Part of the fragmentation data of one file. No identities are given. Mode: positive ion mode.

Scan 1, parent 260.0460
- (70.066,38)
- (72.081,25)
- (83.061,7)
- (84.045,100)
- (84.082,47)
- (84.960,23)
- (86.097,15)
- (95.061,22)
- (97.029,7)
- (110.072,31)
- (119.073,7)
- (129.103,7)
- (130.051,45)
- (134.097,45)
- (136.065,11)
- (140.003,11)
- (152.058,14)
- (167.998,23)

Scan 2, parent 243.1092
- (70.066,38)
- (72.081,25)
- (83.061,7)
- (84.045,100)
- (84.082,47)
- (86.097,15)
- (95.061,22)
- (97.029,7)
- (110.072,31)
- (119.073,7)
- (129.103,7)
- (130.051,45)
- (134.097,45)
- (136.065,11)
- (140.003,11)
- (152.058,14)
- (156.078,7)
- (167.998,23)

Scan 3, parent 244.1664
- (56.050,8)
- (70.066,38)
- (72.081,25)
- (83.061,7)
- (84.045,100)
- (84.082,47)
- (86.097,15)
- (95.061,22)
- (97.029,7)
- (110.072,31)
- (119.073,7)
- (129.103,8)
- (130.051,45)
- (134.097,45)
- (136.065,11)
- (140.003,11)
- (152.058,14)
- (167.998,23)

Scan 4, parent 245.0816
- (70.066,38)
- (72.081,25)
- (83.061,7)
- (84.045,100)
- (84.082,47)
- (86.097,15)
- (95.061,22)
- (97.029,7)
- (110.072,31)
- (119.050,8)
- (129.103,8)
- (130.051,45)
- (134.097,45)
- (136.065,11)
- (140.003,11)
- (152.058,14)
- (156.078,7)
- (167.998,23)

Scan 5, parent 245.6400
- (70.066,38)
- (72.081,25)
- (83.061,7)
- (84.045,100)
- (84.082,47)
- (86.097,15)
- (95.061,22)
- (97.029,7)
- (110.072,31)
- (119.073,7)
- (129.103,8)
- (130.051,45)
- (134.097,45)
- (136.065,11)
- (140.003,11)
- (152.058,14)
- (156.078,7)
- (167.998,23)

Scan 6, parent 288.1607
- (66.020,6)
- (68.983,15)
- (70.066,7)
- (84.081,29)
- (84.960,100)
- (110.072,3)
- (155.902,16)
- (185.913,7)
- (203.905,2)
- (229.906,13)

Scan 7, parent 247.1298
- (70.066,38)
- (72.081,25)
- (83.061,7)
- (84.045,100)
- (84.082,47)
- (86.097,15)
- (95.061,22)
- (97.029,7)
- (110.072,31)
- (119.073,7)
- (129.103,7)
- (130.051,45)
- (134.097,45)
- (136.065,11)
- (140.003,11)
- (152.058,14)
- (156.078,7)
- (167.998,23)

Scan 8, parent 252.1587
- (56.050,8)
- (70.066,38)
- (72.081,25)
- (83.061,7)
- (84.045,100)
- (84.082,47)
- (86.097,15)
- (95.061,22)
- (97.029,7)
- (110.072,31)
- (119.050,8)
- (129.103,8)
- (130.051,45)
- (134.097,45)
- (136.065,11)
- (140.003,11)
- (152.058,14)
- (167.998,23)

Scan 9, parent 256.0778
- (70.066,38)
- (72.081,25)
- (83.061,7)
- (84.045,100)
- (84.082,47)
- (85.031,7)
- (95.061,22)
- (97.029,7)
- (110.072,31)
- (119.050,8)
- (124.087,7)
- (129.103,8)
- (130.051,45)
- (134.097,45)
- (140.003,11)
- (152.058,14)
- (156.078,7)
- (167.998,23)

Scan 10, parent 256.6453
- (70.066,38)
- (72.081,25)
- (83.061,7)
- (84.045,100)
- (84.082,47)
- (86.097,15)
- (95.061,22)
- (97.029,7)
- (110.072,31)
- (119.073,7)
- (129.103,7)
- (130.051,45)
- (134.097,45)
- (136.065,11)
- (140.003,11)
- (152.058,14)
- (156.078,7)
- (167.998,23)

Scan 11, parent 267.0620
- (56.050,8)
- (70.066,38)
- (83.061,7)
- (84.045,100)
- (84.082,47)
- (86.097,15)
- (89.061,5)
- (95.061,22)
- (110.072,31)
- (119.050,8)
- (124.087,7)
- (129.103,6)
- (130.051,45)
- (134.097,45)
- (140.003,11)
- (152.058,14)
- (156.078,7)
- (167.998,23)

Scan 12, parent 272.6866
- (56.050,8)
- (70.066,38)
- (72.081,25)
- (83.061,7)
- (84.045,100)
- (84.082,47)
- (86.097,15)
- (95.061,22)
- (97.029,7)
- (110.072,31)
- (119.073,7)
- (129.103,8)
- (130.051,45)
- (134.097,45)
- (136.065,11)
- (140.003,11)
- (152.058,14)
- (167.998,23)

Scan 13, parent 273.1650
- (55.055,4)
- (72.081,100)
- (85.031,27)
- (89.061,18)
- (97.029,29)
- (100.992,13)
- (110.976,3)
- (112.052,9)
- (112.087,4)
- (128.987,16)
- (136.065,44)
- (150.059,10)
- (163.062,7)
- (210.079,6)

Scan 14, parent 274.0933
- (70.066,38)
- (72.081,25)
- (83.061,7)
- (84.045,100)
- (84.082,47)
- (86.097,15)
- (95.061,22)
- (97.029,7)
- (110.072,31)
- (119.073,7)
- (129.103,8)
- (130.051,45)
- (134.097,45)
- (136.065,11)
- (140.003,11)
- (152.058,14)
- (156.078,7)
- (167.998,23)

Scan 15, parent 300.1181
- (56.050,8)
- (70.066,38)
- (72.081,25)
- (83.061,7)
- (84.045,100)
- (84.082,47)
- (86.097,15)
- (95.061,22)
- (97.029,7)
- (110.072,31)
- (119.050,8)
- (129.103,8)
- (130.051,45)
- (134.097,45)
- (136.065,11)
- (140.003,11)
- (152.058,14)
- (167.998,23)

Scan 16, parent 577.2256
- (70.066,43)
- (72.081,31)
- (84.045,100)
- (84.082,52)
- (86.097,14)
- (95.061,25)
- (97.029,9)
- (110.072,33)
- (119.073,8)
- (124.088,8)
- (129.103,9)
- (130.051,45)
- (134.097,54)
- (136.065,13)
- (140.003,10)
- (152.058,15)
- (156.078,8)
- (167.998,21)

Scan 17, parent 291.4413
- (66.020,6)
- (68.983,15)
- (70.066,7)
- (84.081,29)
- (84.960,100)
- (89.061,3)
- (110.072,3)
- (155.902,16)
- (185.913,7)
- (203.905,2)
- (229.906,13)

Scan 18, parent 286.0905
- (70.066,38)
- (72.081,25)
- (83.061,7)
- (84.045,100)
- (84.082,47)
- (86.097,15)
- (95.061,22)
- (97.029,7)
- (110.072,31)
- (119.050,8)
- (129.103,8)
- (130.051,45)
- (134.097,45)
- (136.065,11)
- (140.003,11)
- (152.058,14)
- (156.078,7)
- (167.998,23)

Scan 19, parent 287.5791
- (70.066,38)
- (83.061,7)
- (84.045,100)
- (84.082,47)
- (84.960,23)
- (86.097,15)
- (95.061,22)
- (110.072,31)
- (119.073,7)
- (124.087,7)
- (129.103,6)
- (130.051,45)
- (134.097,45)
- (136.065,11)
- (140.003,11)
- (152.058,14)
- (156.078,7)
- (167.998,23)

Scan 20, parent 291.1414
- (56.050,8)
- (70.066,38)
- (72.081,25)
- (83.061,7)
- (84.045,100)
- (84.082,47)
- (86.097,15)
- (95.061,22)
- (97.029,7)
- (110.072,31)
- (119.050,8)
- (129.103,8)
- (130.051,45)
- (134.097,45)
- (136.065,11)
- (140.003,11)
- (152.058,14)
- (167.998,23)

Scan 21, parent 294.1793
- (56.050,8)
- (70.066,38)
- (72.081,25)
- (83.061,7)
- (84.045,100)
- (84.082,47)
- (86.097,15)
- (95.061,22)
- (97.029,7)
- (110.072,31)
- (119.073,7)
- (129.103,8)
- (130.051,45)
- (134.097,45)
- (136.065,11)
- (140.003,11)
- (152.058,14)
- (167.998,23)

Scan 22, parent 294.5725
- (70.066,38)
- (83.061,7)
- (84.045,100)
- (84.082,47)
- (84.960,23)
- (86.097,15)
- (95.061,22)
- (110.072,31)
- (119.073,7)
- (124.087,7)
- (129.103,6)
- (130.051,45)
- (134.097,45)
- (136.065,11)
- (140.003,11)
- (152.058,14)
- (156.078,7)
- (167.998,23)

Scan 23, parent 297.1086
- (56.050,8)
- (82.054,4)
- (83.061,7)
- (84.045,100)
- (86.097,15)
- (89.061,5)
- (102.056,4)
- (102.128,2)
- (110.072,31)
- (119.073,7)
- (121.992,2)
- (129.103,6)
- (130.051,45)
- (131.055,3)
- (140.003,11)
- (152.058,14)
- (167.998,23)

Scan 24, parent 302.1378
- (70.066,38)
- (72.081,25)
- (83.061,7)
- (84.045,100)
- (84.082,47)
- (86.097,15)
- (95.061,22)
- (97.029,7)
- (110.072,31)
- (119.050,8)
- (129.103,8)
- (130.051,45)
- (134.097,45)
- (136.065,11)
- (140.003,11)
- (152.058,14)
- (156.078,7)
- (167.998,23)

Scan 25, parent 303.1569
- (70.066,26)
- (72.081,17)
- (83.061,5)
- (84.045,100)
- (85.031,5)
- (86.097,10)
- (95.061,15)
- (97.029,5)
- (110.072,21)
- (119.050,5)
- (129.103,5)
- (130.051,31)
- (134.097,31)
- (136.065,8)
- (140.003,7)
- (152.058,10)
- (156.078,5)
- (167.998,16)

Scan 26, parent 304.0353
- (56.050,8)
- (70.066,38)
- (72.081,25)
- (83.061,7)
- (84.045,100)
- (84.082,47)
- (86.097,15)
- (95.061,22)
- (97.029,7)
- (110.072,31)
- (119.073,7)
- (129.103,8)
- (130.051,45)
- (134.097,45)
- (136.065,11)
- (140.003,11)
- (152.058,14)
- (167.998,23)

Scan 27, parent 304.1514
- (70.066,38)
- (72.081,25)
- (83.061,7)
- (84.045,100)
- (84.082,47)
- (85.031,7)
- (86.097,15)
- (95.061,22)
- (97.029,7)
- (110.072,31)
- (119.050,8)
- (129.103,8)
- (130.051,45)
- (134.097,45)
- (140.003,11)
- (152.058,14)
- (156.078,7)
- (167.998,23)

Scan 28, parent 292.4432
- (66.020,6)
- (68.983,15)
- (70.066,7)
- (84.081,29)
- (84.960,100)
- (89.061,3)
- (110.072,3)
- (155.902,16)
- (185.913,7)
- (203.905,2)
- (229.906,13)

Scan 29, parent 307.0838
- (56.050,8)
- (70.066,38)
- (72.081,25)
- (83.061,7)
- (84.045,100)
- (84.082,47)
- (84.960,23)
- (86.097,15)
- (95.061,22)
- (97.029,7)
- (110.072,31)
- (129.103,8)
- (130.051,45)
- (134.097,45)
- (136.065,11)
- (140.003,11)
- (152.058,14)
- (167.998,23)

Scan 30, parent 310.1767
- (56.050,8)
- (70.066,38)
- (72.081,25)
- (83.061,7)
- (84.045,100)
- (84.082,47)
- (86.097,15)
- (95.061,22)
- (97.029,7)
- (110.072,31)
- (119.073,7)
- (129.103,8)
- (130.051,45)
- (134.097,45)
- (136.065,11)
- (140.003,11)
- (152.058,14)
- (167.998,23)
